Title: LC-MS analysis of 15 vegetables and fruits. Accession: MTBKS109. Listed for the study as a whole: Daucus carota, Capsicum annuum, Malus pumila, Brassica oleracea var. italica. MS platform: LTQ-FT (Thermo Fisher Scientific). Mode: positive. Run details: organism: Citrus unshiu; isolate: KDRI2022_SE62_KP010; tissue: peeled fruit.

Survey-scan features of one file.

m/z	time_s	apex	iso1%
553.062	1600	1.3e4	-
168.066	1600	9.4e3	-
801.227	1603	2.2e4	-
253.119	1607	2.2e4	-
1120.610	1611	2.7e4	-
780.257	1611	1.7e4	-
292.102	1614	3.3e4	-
212.091	1614	2.1e4	-
674.907	1617	1.3e4	-
942.407	1621	2.8e4	-
286.093	1621	1.8e4	-
1007.921	1625	7.6e4	86
334.160	1636	2.5e4	-
1120.592	1636	2.2e4	-
402.234	1639	2.0e4	-
193.070	1639	1.2e4	-
253.118	1647	4.4e4	-
215.139	1647	3.0e4	-
841.116	1651	1.6e4	-
318.202	1658	3.2e4	-
448.143	1658	2.2e4	-
670.708	1658	1.9e4	-
217.154	1667	3.5e4	-
334.161	1667	3.0e4	-
348.176	1672	2.0e4	-
288.191	1676	4.3e4	-
312.128	1680	4.2e4	-
847.065	1680	2.2e4	-
562.955	1680	2.1e4	-
312.190	1680	1.1e4	-
224.076	1685	1.1e5	-
267.134	1685	6.0e4	-
229.032	1685	2.5e4	-
391.284	1685	2.4e4	-
252.108	1689	4.6e4	-
466.004	1689	4.5e4	-
245.005	1689	4.3e4	-
467.010	1689	3.4e4	-
437.050	1689	3.3e4	-
248.076	1689	2.6e4	-
476.174	1693	5.1e4	-
304.149	1693	1.9e4	-
362.193	1697	1.6e4	-
191.118	1701	6.2e4	-
485.213	1701	4.3e4	-
318.165	1701	2.5e4	-
318.201	1716	2.3e4	-
362.142	1720	2.6e4	-
290.170	1720	1.9e4	-
469.182	1724	5.3e4	-
230.102	1724	2.4e4	-
304.187	1724	1.6e4	-
254.102	1724	1.5e4	-
615.239	1729	5.2e4	-
624.285	1733	5.4e4	-
195.087	1733	1.5e4	-
342.116	1733	1.4e4	-
289.091	1733	1.3e4	-
607.256	1737	4.6e4	-
191.118	1741	8.7e4	-
328.138	1741	4.8e4	-
332.181	1741	3.9e4	-
485.210	1759	8.5e4	-
751.765	1759	5.0e4	-
562.068	1759	4.2e4	-
615.793	1764	9.1e4	-
967.421	1764	8.6e4	-
562.953	1764	6.7e4	-
749.417	1764	3.7e4	-
622.233	1767	1.1e5	-
610.568	1767	8.7e4	-
613.690	1767	8.5e4	-
556.364	1767	8.5e4	-
472.183	1767	3.6e4	-
507.181	1775	7.1e4	-
277.091	1783	1.0e5	-
333.057	1783	5.9e4	-
311.123	1787	9.3e4	-
274.175	1791	3.4e4	-
288.191	1791	2.6e4	-
346.197	1795	8.7e4	-
967.411	1799	3.1e4	-
207.158	1799	9.6e3	-
371.228	1803	2.5e4	-
360.150	1803	1.5e4	-
375.091	1807	5.5e4	-
279.134	1807	4.9e4	-
325.113	1807	3.3e4	-
332.182	1807	1.7e4	-
339.128	1814	7.5e4	-
332.218	1814	4.2e4	-
356.155	1814	3.9e4	-
377.084	1814	3.7e4	-
361.110	1814	3.3e4	-
217.133	1814	2.1e4	-
237.123	1818	4.6e4	-
223.108	1818	4.5e4	-
281.149	1827	4.6e4	-
453.186	1834	8.8e4	-
532.298	1834	2.9e4	-
